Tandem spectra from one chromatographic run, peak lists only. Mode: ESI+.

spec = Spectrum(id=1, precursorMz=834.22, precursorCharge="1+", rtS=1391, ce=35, ms2=[(317.37, 109), (318.23, 174), (333.22, 1000), (334.16, 312), (339.14, 367), (340.12, 158), (495.13, 354), (671.11, 111), (695.82, 175), (723.64, 132), (752.27, 195), (793.77, 96), (802.40, 268), (803.82, 81), (809.65, 102), (810.69, 82), (815.04, 136), (816.59, 159)])

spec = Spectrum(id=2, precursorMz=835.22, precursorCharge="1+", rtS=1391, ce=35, ms2=[(566.22, 86), (673.28, 134), (682.09, 206), (696.07, 579), (738.50, 192), (744.03, 170), (744.78, 84), (752.65, 656), (753.41, 101), (760.99, 81), (779.25, 82), (785.03, 78), (794.36, 346), (797.12, 176), (802.61, 1000), (803.45, 206), (807.42, 200), (818.31, 92)])

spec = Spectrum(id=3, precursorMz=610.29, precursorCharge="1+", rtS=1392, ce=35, ms2=[(174.18, 37), (195.10, 183), (224.14, 26), (236.16, 86), (336.16, 24), (365.22, 130), (366.22, 46), (368.17, 110), (397.19, 944), (398.20, 214), (434.28, 28), (436.13, 136), (437.19, 31), (448.15, 1000), (449.17, 222), (577.22, 224), (578.28, 77), (592.23, 33)])

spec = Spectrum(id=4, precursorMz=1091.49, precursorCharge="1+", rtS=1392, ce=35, ms2=[(348.83, 154), (425.17, 120), (427.39, 93), (565.81, 204), (623.21, 538), (624.46, 264), (732.31, 187), (745.11, 460), (796.34, 102), (883.14, 264), (929.39, 358), (975.33, 1000), (1067.29, 298)])

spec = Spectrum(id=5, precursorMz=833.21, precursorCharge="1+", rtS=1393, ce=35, ms2=[(244.37, 14), (317.38, 23), (318.12, 176), (321.15, 40), (333.10, 1000), (339.16, 406), (375.06, 49), (477.09, 44), (494.25, 27), (495.11, 183), (500.79, 16), (524.12, 14), (653.07, 20), (677.34, 18), (702.28, 14), (809.30, 14), (809.92, 42), (815.23, 44)])

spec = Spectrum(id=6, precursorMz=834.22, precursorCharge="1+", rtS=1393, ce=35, ms2=[(308.45, 167), (319.14, 157), (332.06, 277), (333.02, 372), (334.06, 467), (340.05, 265), (446.93, 231), (658.09, 226), (681.97, 219), (695.83, 316), (739.23, 149), (752.65, 544), (759.17, 365), (767.52, 225), (793.90, 450), (802.48, 1000), (804.87, 222), (810.26, 266)])

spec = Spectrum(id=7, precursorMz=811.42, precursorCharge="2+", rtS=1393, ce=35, ms2=[(665.80, 196), (666.51, 211), (680.01, 924), (680.90, 186), (722.58, 235), (727.65, 89), (736.29, 748), (736.91, 1000), (787.82, 102), (788.45, 212), (793.51, 121), (994.51, 85), (1065.34, 137), (1066.36, 87), (1164.49, 313), (1165.46, 242), (1221.47, 165), (1222.48, 121)])

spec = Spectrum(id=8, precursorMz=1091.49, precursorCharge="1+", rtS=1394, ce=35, ms2=[(351.30, 100), (539.79, 324), (745.31, 125), (750.45, 106), (784.63, 128), (914.39, 151), (915.18, 139), (929.30, 117), (991.46, 83), (1017.44, 83), (1029.22, 1000), (1054.75, 156), (1057.35, 77), (1063.76, 445)])

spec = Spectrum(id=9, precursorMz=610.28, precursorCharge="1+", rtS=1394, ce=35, ms2=[(174.12, 35), (195.10, 195), (224.20, 29), (236.24, 94), (336.09, 32), (365.23, 127), (366.27, 47), (368.16, 116), (369.26, 25), (397.20, 1000), (398.19, 223), (434.15, 28), (436.12, 135), (437.30, 29), (448.20, 990), (449.19, 239), (577.22, 215), (578.21, 95)])

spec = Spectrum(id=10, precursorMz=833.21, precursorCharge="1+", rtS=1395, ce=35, ms2=[(317.05, 55), (318.07, 260), (321.14, 59), (332.47, 69), (333.18, 1000), (339.05, 472), (345.37, 76), (347.21, 36), (355.07, 35), (375.09, 58), (495.06, 125), (657.26, 60), (663.92, 54), (711.96, 38), (718.67, 41), (733.20, 46), (809.08, 46), (818.69, 84)])

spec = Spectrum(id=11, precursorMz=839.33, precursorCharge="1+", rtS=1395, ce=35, ms2=[(299.57, 13), (503.66, 11), (506.14, 15), (520.27, 18), (522.10, 36), (613.55, 36), (627.12, 262), (659.12, 833), (677.17, 59), (720.59, 19), (786.94, 11), (789.02, 266), (802.27, 18), (803.14, 30), (806.87, 54), (813.09, 65), (820.47, 66), (821.08, 1000)])

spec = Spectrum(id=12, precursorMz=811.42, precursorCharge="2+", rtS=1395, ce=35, ms2=[(666.10, 254), (666.92, 42), (680.07, 671), (680.90, 144), (722.65, 202), (723.47, 60), (727.65, 75), (736.53, 1000), (737.43, 225), (788.14, 155), (793.53, 85), (1065.33, 92), (1066.38, 67), (1164.43, 180), (1165.43, 172), (1166.45, 68), (1221.47, 77), (1222.59, 118)])

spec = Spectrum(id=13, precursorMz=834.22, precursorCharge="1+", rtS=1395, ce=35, ms2=[(333.15, 677), (334.19, 259), (496.12, 234), (566.14, 223), (667.71, 177), (671.24, 202), (681.43, 216), (695.65, 1000), (738.40, 384), (752.37, 489), (760.68, 256), (793.89, 793), (795.71, 305), (802.54, 922), (808.69, 355), (809.98, 176), (816.18, 425), (817.13, 173)])

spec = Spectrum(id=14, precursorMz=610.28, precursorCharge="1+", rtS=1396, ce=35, ms2=[(174.19, 35), (195.15, 194), (224.17, 28), (236.08, 90), (336.15, 22), (365.21, 139), (366.23, 44), (368.17, 125), (369.29, 29), (397.20, 975), (398.24, 237), (434.14, 24), (436.12, 141), (448.16, 1000), (449.14, 217), (577.19, 233), (578.23, 83), (592.24, 26)])

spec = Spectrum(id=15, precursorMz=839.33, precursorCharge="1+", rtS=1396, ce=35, ms2=[(522.22, 26), (611.43, 20), (627.26, 249), (641.16, 20), (645.01, 21), (659.03, 952), (670.37, 18), (676.29, 23), (742.42, 18), (765.45, 21), (788.53, 80), (789.20, 199), (802.74, 25), (806.39, 34), (807.07, 103), (817.59, 39), (820.27, 86), (821.07, 1000)])

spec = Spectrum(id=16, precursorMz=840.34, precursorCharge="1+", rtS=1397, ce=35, ms2=[(507.13, 174), (523.31, 222), (554.12, 318), (659.52, 621), (660.34, 247), (708.79, 217), (720.46, 217), (729.36, 209), (738.37, 1000), (747.29, 155), (754.01, 204), (755.74, 217), (764.90, 479), (790.14, 290), (816.77, 663), (820.30, 210), (821.42, 303), (822.07, 922)])

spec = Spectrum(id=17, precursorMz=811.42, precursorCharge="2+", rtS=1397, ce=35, ms2=[(665.79, 100), (666.50, 149), (680.09, 606), (680.96, 99), (722.33, 93), (723.02, 147), (727.71, 65), (736.58, 1000), (737.44, 140), (788.03, 147), (793.52, 83), (1065.39, 104), (1066.41, 44), (1164.45, 159), (1165.49, 144), (1166.44, 47), (1221.34, 109), (1222.48, 66)])

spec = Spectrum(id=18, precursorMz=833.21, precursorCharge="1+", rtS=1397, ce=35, ms2=[(317.30, 281), (333.07, 881), (338.99, 1000), (347.20, 398), (355.27, 156), (375.25, 156), (429.23, 161), (702.51, 263), (712.21, 232), (758.31, 161), (775.92, 216), (784.21, 177), (790.52, 194), (805.79, 214), (808.93, 226), (810.11, 394), (815.20, 299), (816.26, 222)])

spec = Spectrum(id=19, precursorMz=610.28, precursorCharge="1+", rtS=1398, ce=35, ms2=[(174.04, 38), (195.11, 185), (224.20, 32), (236.19, 93), (336.10, 25), (365.20, 134), (366.22, 50), (368.18, 117), (369.28, 26), (397.18, 979), (398.21, 261), (434.16, 31), (436.22, 124), (448.20, 1000), (449.20, 234), (577.25, 229), (578.26, 85), (592.19, 35)])

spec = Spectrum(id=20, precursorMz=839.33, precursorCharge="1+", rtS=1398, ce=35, ms2=[(302.97, 38), (613.30, 41), (627.13, 232), (659.06, 576), (708.91, 45), (757.48, 37), (773.42, 36), (775.55, 44), (787.62, 52), (788.57, 62), (789.20, 136), (793.66, 82), (803.23, 96), (804.39, 65), (806.05, 50), (806.78, 39), (819.63, 37), (821.07, 1000)])

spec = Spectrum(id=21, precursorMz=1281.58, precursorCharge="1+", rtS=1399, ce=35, ms2=[(609.56, 1000)])

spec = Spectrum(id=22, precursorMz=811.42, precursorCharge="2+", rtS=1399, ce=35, ms2=[(666.06, 298), (666.84, 95), (679.99, 1000), (681.00, 188), (722.29, 140), (722.91, 143), (727.68, 104), (736.29, 876), (737.02, 935), (788.01, 212), (793.09, 148), (1065.46, 149), (1066.43, 75), (1164.50, 270), (1165.49, 226), (1166.46, 70), (1221.46, 156), (1222.50, 138)])

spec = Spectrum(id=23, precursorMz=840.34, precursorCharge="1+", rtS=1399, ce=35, ms2=[(422.00, 124), (509.01, 98), (554.30, 393), (569.25, 119), (613.36, 164), (628.15, 107), (637.25, 145), (646.34, 154), (660.08, 439), (709.29, 146), (738.46, 1000), (739.11, 142), (741.47, 100), (765.97, 132), (811.72, 107), (813.78, 145), (817.00, 404), (822.03, 762)])

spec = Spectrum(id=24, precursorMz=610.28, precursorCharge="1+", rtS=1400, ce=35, ms2=[(174.08, 29), (195.07, 171), (224.22, 27), (236.17, 86), (365.19, 124), (366.19, 51), (368.14, 106), (397.20, 954), (398.26, 260), (434.20, 34), (436.09, 145), (437.26, 38), (448.15, 1000), (449.15, 234), (577.20, 226), (578.20, 96), (591.27, 29), (592.23, 28)])

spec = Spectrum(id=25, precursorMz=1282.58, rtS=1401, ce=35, ms2=[(596.35, 775), (823.30, 358), (1028.75, 1000), (1102.50, 886)])

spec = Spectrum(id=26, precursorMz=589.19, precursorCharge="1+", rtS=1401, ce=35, ms2=[(187.32, 451), (264.27, 259), (268.13, 675), (271.47, 380), (312.54, 570), (323.06, 232), (340.89, 380), (353.23, 468), (358.96, 397), (363.03, 350), (365.01, 313), (402.20, 415), (512.79, 625), (523.02, 225), (541.32, 713), (545.34, 294), (557.04, 328), (558.66, 1000)])

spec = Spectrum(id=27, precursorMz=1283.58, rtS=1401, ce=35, ms2=[(1146.45, 1000)])

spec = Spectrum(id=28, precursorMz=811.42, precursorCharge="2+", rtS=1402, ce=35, ms2=[(666.05, 212), (666.89, 58), (680.05, 704), (680.97, 112), (722.59, 190), (727.73, 66), (736.58, 1000), (737.47, 174), (787.70, 77), (788.43, 123), (793.05, 71), (994.33, 51), (1065.46, 95), (1066.44, 75), (1164.41, 192), (1165.43, 148), (1221.43, 121), (1222.53, 83)])

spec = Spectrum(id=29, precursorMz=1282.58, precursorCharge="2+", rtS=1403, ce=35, ms2=[(1606.85, 1000)])

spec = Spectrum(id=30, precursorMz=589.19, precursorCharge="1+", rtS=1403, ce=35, ms2=[(189.15, 155), (229.20, 132), (271.25, 132), (283.15, 121), (291.38, 208), (311.18, 963), (323.14, 630), (335.36, 132), (347.38, 152), (353.07, 333), (401.35, 319), (419.29, 124), (522.29, 129), (523.24, 197), (538.96, 150), (541.00, 154), (559.03, 1000), (571.08, 202)])

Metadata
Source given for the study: Spinacia oleracea
MS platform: LTQ-FT (Thermo Fisher Scientific)
Sample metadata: organism: Spinacia oleracea; cultivar: Kurohaminstarland; tissue: leaf; treatment: normal film
